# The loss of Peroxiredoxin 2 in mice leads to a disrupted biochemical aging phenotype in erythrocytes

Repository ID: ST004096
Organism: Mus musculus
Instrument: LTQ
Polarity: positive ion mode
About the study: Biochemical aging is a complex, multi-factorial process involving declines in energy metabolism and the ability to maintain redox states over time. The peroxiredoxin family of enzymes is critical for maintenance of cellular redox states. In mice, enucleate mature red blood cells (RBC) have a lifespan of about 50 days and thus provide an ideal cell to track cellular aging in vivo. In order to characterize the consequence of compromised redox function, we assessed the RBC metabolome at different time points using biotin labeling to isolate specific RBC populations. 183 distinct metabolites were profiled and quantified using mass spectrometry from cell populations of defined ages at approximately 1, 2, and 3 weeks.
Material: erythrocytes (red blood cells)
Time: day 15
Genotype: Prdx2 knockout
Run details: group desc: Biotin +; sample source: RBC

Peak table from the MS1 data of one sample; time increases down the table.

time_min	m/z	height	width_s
4.82	893.7	7.2e4	2
4.82	450.2	3.2e4	5
4.82	877.6	3.2e4	3
4.82	517.5	2.5e4	1
4.82	889.1	2.2e4	2
4.82	521.3	1.5e4	2
4.82	470.2	1.3e4	3
4.82	716.1	7.3e4	2
4.82	597.9	7.0e4	2
4.82	703.8	6.7e4	2
4.82	892.8	6.4e4	2
4.82	592.5	5.8e4	2
4.82	892.0	5.4e4	2
4.82	898.0	4.3e4	1
4.82	531.7	2.5e4	2
4.82	365.2	1.4e4	3
4.83	730.4	7.3e4	2
4.83	712.5	6.6e4	2
4.83	733.6	6.4e4	2
4.83	905.4	5.5e4	2
4.83	537.7	5.4e4	2
4.83	300.3	4.8e4	2
4.83	519.4	3.5e4	2
4.83	533.0	2.3e4	3
4.83	907.0	2.1e4	1
4.83	505.5	1.3e4	2
4.83	375.3	1.2e4	5
4.83	468.1	1.2e4	4
4.84	947.4	5.7e4	2
4.84	543.1	5.7e4	3
4.84	760.0	5.4e4	2
4.84	751.2	5.3e4	2
4.84	282.2	3.2e4	2
4.84	524.1	3.0e4	2
4.84	965.8	2.8e4	2
4.84	529.8	2.7e4	2
4.84	520.5	2.2e4	4
4.84	636.3	7.3e4	2
4.84	620.7	6.8e4	3
4.84	560.0	6.4e4	2
4.84	764.6	6.0e4	4
4.84	550.4	5.7e4	3
4.84	765.7	5.1e4	2
4.84	768.6	5.0e4	3
4.84	655.9	5.0e4	4
4.84	777.6	4.9e4	2
4.84	558.6	4.9e4	2
4.84	969.2	4.4e4	1
4.84	410.6	4.3e4	4
4.85	805.5	7.4e4	3
4.85	581.4	6.5e4	2
4.85	572.9	6.2e4	3
4.85	552.8	5.9e4	2
4.85	670.1	5.5e4	2
4.85	683.9	5.3e4	3
4.85	559.3	4.6e4	3
4.85	790.9	4.3e4	2
4.85	571.2	4.2e4	3
4.85	786.6	3.4e4	2
4.85	782.3	2.9e4	3
4.86	812.1	6.6e4	4
4.86	680.2	5.4e4	2
4.86	526.2	4.0e4	2
4.86	577.8	4.0e4	2
4.86	658.7	3.5e4	2
4.86	679.5	3.4e4	3
4.86	570.6	3.1e4	4
4.86	687.6	7.1e4	2
4.86	824.0	7.1e4	2
4.86	831.9	5.8e4	3
4.86	584.6	5.3e4	2
4.86	695.1	5.2e4	1
4.86	807.2	3.6e4	2
4.86	700.6	3.3e4	2
4.86	821.4	2.6e4	2
4.86	435.5	1.8e4	2
4.86	425.6	1.5e4	6
4.86	156.2	1.5e4	4
4.86	541.1	1.1e4	3
4.87	719.3	6.3e4	1
4.87	690.2	5.2e4	2
4.87	718.3	4.7e4	1
4.87	734.1	3.6e4	4
4.87	459.3	3.4e4	3
4.87	851.5	3.0e4	2
4.87	842.8	2.7e4	4
4.87	296.1	2.5e4	16
4.87	834.3	2.3e4	4
4.87	688.3	2.2e4	4
4.87	727.9	2.2e4	4
4.87	412.6	2.1e4	6
4.87	836.2	1.9e4	3
4.87	448.5	1.2e4	2
4.87	121.2	1.1e4	10
4.87	482.3	9.8e3	4
4.88	620.1	4.6e4	2
4.88	503.3	3.5e4	2
4.88	741.7	3.3e4	2
4.88	291.3	2.9e4	3
4.88	635.4	1.7e4	2
4.88	318.0	1.6e4	4
4.88	650.9	3.7e4	1
4.88	648.0	3.6e4	2
4.88	740.1	2.8e4	2
4.88	330.2	2.3e4	3
4.88	653.7	1.6e4	4
4.88	293.5	1.4e4	3
4.88	380.2	1.3e4	2
4.89	411.0	6.2e4	5
4.89	577.4	2.5e4	2
4.89	654.8	1.5e4	4
4.89	429.9	1.0e4	5
4.90	580.2	2.4e4	2
4.90	873.3	2.3e4	2
4.90	314.1	1.7e4	5
4.90	320.2	1.3e4	6
4.90	142.2	1.1e4	11
4.90	488.2	2.6e4	4
4.90	373.1	1.3e4	11
4.90	510.4	1.0e4	3
4.91	403.9	6.8e4	2
4.91	410.2	4.2e4	4
4.92	691.4	3.9e4	2
4.92	284.1	3.8e4	2
4.92	247.1	2.6e4	9
4.92	735.8	1.2e4	3
4.92	705.4	1.2e4	7
4.92	154.2	1.2e4	6
4.92	218.1	6.0e4	3
4.92	937.4	3.8e4	2
4.92	956.6	1.3e4	3
4.92	648.6	1.3e4	4
4.92	474.4	1.2e4	3
4.92	470.1	1.1e4	4
4.93	882.4	4.7e4	1
4.93	262.0	4.6e4	3
4.93	834.8	3.3e4	2
4.93	807.3	3.1e4	3
4.93	861.8	2.9e4	4
4.93	886.4	2.4e4	3
4.93	604.2	1.5e4	3
4.93	927.8	1.3e4	3
4.94	344.3	7.0e4	2
4.94	498.2	6.7e4	2
4.94	503.3	4.6e4	3
4.94	331.1	2.7e4	7
4.94	651.7	1.8e4	3
4.94	311.3	1.2e4	5
4.94	434.4	1.1e4	3
4.94	376.0	1.1e4	4
4.94	399.3	5.8e4	3
4.94	591.4	5.5e4	2
4.94	453.4	2.9e4	3
4.94	361.3	2.6e4	5
4.94	403.2	2.4e4	3
4.94	849.2	1.7e4	1
4.94	524.9	1.3e4	3
4.94	340.4	1.3e4	3
4.94	483.6	1.1e4	2
4.95	356.1	5.1e4	2
4.95	586.3	4.8e4	3
4.95	630.2	2.7e4	2
4.95	518.3	2.7e4	3
4.95	635.4	2.6e4	2
4.95	314.3	2.0e4	3
4.95	631.4	1.9e4	6
4.95	750.3	1.4e4	3
4.95	462.1	1.2e4	2
4.95	680.9	9.8e3	4
4.96	859.7	2.5e4	5
4.96	826.8	1.9e4	5
4.96	444.3	1.4e4	2
4.96	883.3	1.3e4	5
4.96	550.4	1.2e4	3
4.96	346.2	3.6e4	2
4.96	473.4	2.5e4	3
4.96	804.0	2.3e4	2
4.96	389.0	1.9e4	3
4.96	499.3	1.9e4	5
4.96	551.8	1.3e4	5
4.97	347.1	4.1e4	2
4.97	345.3	3.8e4	4
4.97	348.0	3.0e4	2
4.97	999.6	2.4e4	5
4.97	134.2	2.2e4	7
4.97	326.4	2.2e4	3
4.97	840.2	1.3e4	2
4.97	374.1	1.3e4	5
4.97	525.3	1.1e4	2
4.98	996.3	2.0e4	5
4.98	637.9	1.9e4	2
4.98	478.1	1.1e4	2
4.98	126.2	1.1e4	8
4.98	856.3	3.3e4	2
4.98	360.2	3.1e4	2
4.98	314.0	3.1e4	3
4.98	576.1	2.5e4	3
4.98	362.2	1.7e4	5
4.98	746.6	1.5e4	5
4.98	909.6	1.1e4	3
4.99	410.2	4.8e4	2
4.99	904.6	3.0e4	3
4.99	607.3	2.6e4	3
4.99	919.6	1.7e4	5
4.99	970.6	1.7e4	2
4.99	406.8	1.6e4	3
5.00	327.3	3.4e4	3
5.00	840.7	1.8e4	3
5.00	798.8	1.4e4	4
5.00	122.3	1.3e4	9
5.00	365.2	1.3e4	9
5.00	482.1	1.3e4	5
5.00	646.2	1.3e4	8
5.00	311.2	5.2e4	2
5.00	328.2	3.3e4	6
5.00	500.2	3.1e4	3
5.00	323.3	3.1e4	17
5.00	706.2	2.8e4	1
5.00	997.1	2.4e4	5
5.00	478.8	1.7e4	4
5.00	522.7	1.6e4	4
5.00	113.2	1.5e4	15
5.00	465.2	1.4e4	3
5.00	525.6	1.2e4	5
5.01	826.2	5.6e4	3
5.01	517.3	4.4e4	2
5.01	505.4	3.9e4	2
5.01	804.9	3.3e4	2
5.01	222.4	2.7e4	2
5.01	463.8	2.3e4	2
5.01	637.6	2.1e4	2
5.01	712.2	1.6e4	4
5.01	566.2	1.4e4	4
5.01	683.3	1.4e4	3
5.01	467.9	1.2e4	3
5.01	676.5	9.9e3	7
5.02	556.2	3.8e4	2
5.02	512.2	3.3e4	2
5.02	432.2	5.8e4	2
5.02	437.3	3.7e4	2
5.02	407.9	2.2e4	7
5.02	905.0	2.0e4	2
5.02	715.9	1.7e4	2
5.02	599.6	1.2e4	3
5.02	497.6	1.1e4	6
5.02	494.6	1.1e4	8
5.02	621.8	1.1e4	5
5.03	689.9	3.2e4	3
5.03	430.4	2.2e4	5
5.03	458.0	2.0e4	3
5.03	831.8	1.9e4	3
5.03	648.1	1.6e4	4
5.03	467.4	1.2e4	9
5.03	523.2	1.1e4	4
5.03	670.1	1.0e4	4
5.04	410.5	4.9e4	2
5.04	374.3	1.9e4	6
5.04	939.3	1.4e4	5
5.04	832.3	1.4e4	4
5.04	522.0	1.1e4	5
5.04	491.7	9.6e3	3
5.05	243.2	5.0e4	6
5.05	317.3	3.9e4	3
5.05	373.3	3.4e4	3
5.05	446.2	2.2e4	4
5.05	371.1	1.7e4	4
5.05	554.5	1.6e4	3
5.05	376.3	1.6e4	8
5.05	977.0	1.6e4	5
5.05	582.5	1.0e4	5
5.05	326.5	6.5e4	1
5.05	214.2	3.0e4	17
5.05	644.3	2.7e4	3
5.05	350.2	2.5e4	3
5.05	557.3	2.0e4	5
5.05	550.5	1.5e4	4
5.05	730.2	1.0e4	2
5.06	433.3	7.4e4	2
5.06	561.4	6.5e4	5
5.06	824.5	5.6e4	3
5.06	600.3	4.9e4	2
5.06	278.4	4.4e4	5
5.06	649.4	4.4e4	3
5.06	693.5	3.7e4	2
5.06	547.4	3.6e4	7
5.06	495.5	3.1e4	2
5.06	822.3	3.0e4	4
5.06	577.4	2.5e4	1
5.06	688.4	2.4e4	3
5.06	804.6	2.4e4	4
5.06	836.7	2.2e4	3
5.06	266.2	2.1e4	8
5.06	838.7	2.0e4	3
5.06	496.5	2.0e4	2
5.06	743.6	1.9e4	4
5.06	663.1	1.7e4	3
5.06	761.6	1.7e4	4
5.06	615.4	1.4e4	4
5.06	767.3	1.1e4	3
5.06	724.3	1.1e4	4
5.07	835.1	4.9e4	6
5.07	435.9	4.5e4	3
5.07	390.4	2.5e4	7
5.07	443.5	1.7e4	7
5.07	717.9	1.6e4	4
5.07	635.6	1.5e4	4
5.07	462.6	1.5e4	7
5.07	857.2	1.1e4	2
5.07	636.5	1.1e4	8
5.07	353.6	3.7e4	2
5.07	807.5	2.1e4	2
5.07	238.2	1.7e4	8
5.07	628.4	1.2e4	3
5.07	466.1	1.1e4	4
5.08	254.1	6.4e4	2
5.08	286.0	6.3e4	2
5.08	409.4	5.3e4	9
5.08	237.2	5.2e4	3
5.08	299.2	4.9e4	7
5.08	285.2	4.8e4	4
5.08	287.1	3.2e4	11
5.08	495.1	2.5e4	4
5.08	839.8	2.4e4	2
5.08	684.4	2.3e4	4
5.08	236.1	2.3e4	2
5.08	808.4	2.3e4	4
5.08	842.4	2.3e4	7
5.08	520.9	2.2e4	3
5.08	800.9	1.7e4	3
5.08	841.2	1.7e4	2
5.08	697.1	1.6e4	3
5.08	534.4	1.5e4	4
5.08	667.0	1.5e4	5
5.08	721.3	1.2e4	5
5.08	708.1	1.2e4	4
5.08	741.9	1.2e4	4
5.08	545.6	1.2e4	7
5.08	574.2	1.0e4	3
5.09	453.3	4.6e4	4
5.09	829.7	3.7e4	4
5.09	294.2	3.6e4	4
5.09	528.2	3.6e4	5
5.09	563.5	3.4e4	2
5.09	425.4	3.0e4	2
5.09	834.3	2.7e4	6
5.09	519.2	2.4e4	4
5.09	424.3	2.2e4	6
5.09	371.3	2.0e4	8
5.09	571.7	1.9e4	4
5.09	695.5	1.8e4	4
5.09	704.5	1.8e4	6
5.09	723.0	1.3e4	3
5.09	457.3	1.2e4	3
5.09	675.2	1.1e4	4
5.09	627.0	1.1e4	9
5.09	460.2	4.3e4	2
5.09	415.3	4.1e4	5
5.09	850.3	3.3e4	1
5.09	570.2	2.6e4	3
5.09	558.3	2.5e4	4
5.09	517.2	2.4e4	4
5.09	461.3	2.3e4	3
5.09	518.3	2.2e4	4
5.09	853.6	1.9e4	3
5.09	530.3	1.6e4	5
5.09	515.3	1.4e4	3
5.10	830.7	5.0e4	3
5.10	473.5	4.4e4	2
5.10	235.2	3.7e4	7
5.10	372.4	3.7e4	2
5.10	529.2	2.3e4	2
5.10	488.1	1.4e4	3
5.10	815.7	1.2e4	2
5.11	313.1	2.9e4	16
5.11	276.1	2.8e4	8
5.11	832.2	2.8e4	3
5.11	607.6	2.4e4	4
5.11	275.3	2.3e4	7
5.11	514.3	1.9e4	6
5.11	423.3	3.6e4	6
5.11	413.4	3.4e4	4
5.11	348.1	3.1e4	2
5.11	352.2	2.5e4	5
5.11	855.4	1.8e4	3
5.11	762.9	1.3e4	7
5.12	273.2	5.2e4	4
5.12	442.3	4.4e4	7
5.12	309.2	3.9e4	3
5.12	422.2	3.9e4	2
5.12	450.1	3.3e4	5
5.12	310.2	2.4e4	11
5.12	222.2	1.9e4	8
5.12	492.3	1.8e4	2
5.12	522.9	1.7e4	5
5.12	814.7	1.5e4	3
5.13	805.0	7.2e4	4
5.13	825.8	5.8e4	3
5.13	806.9	5.1e4	3
5.13	416.3	5.0e4	3
5.13	809.0	4.5e4	2
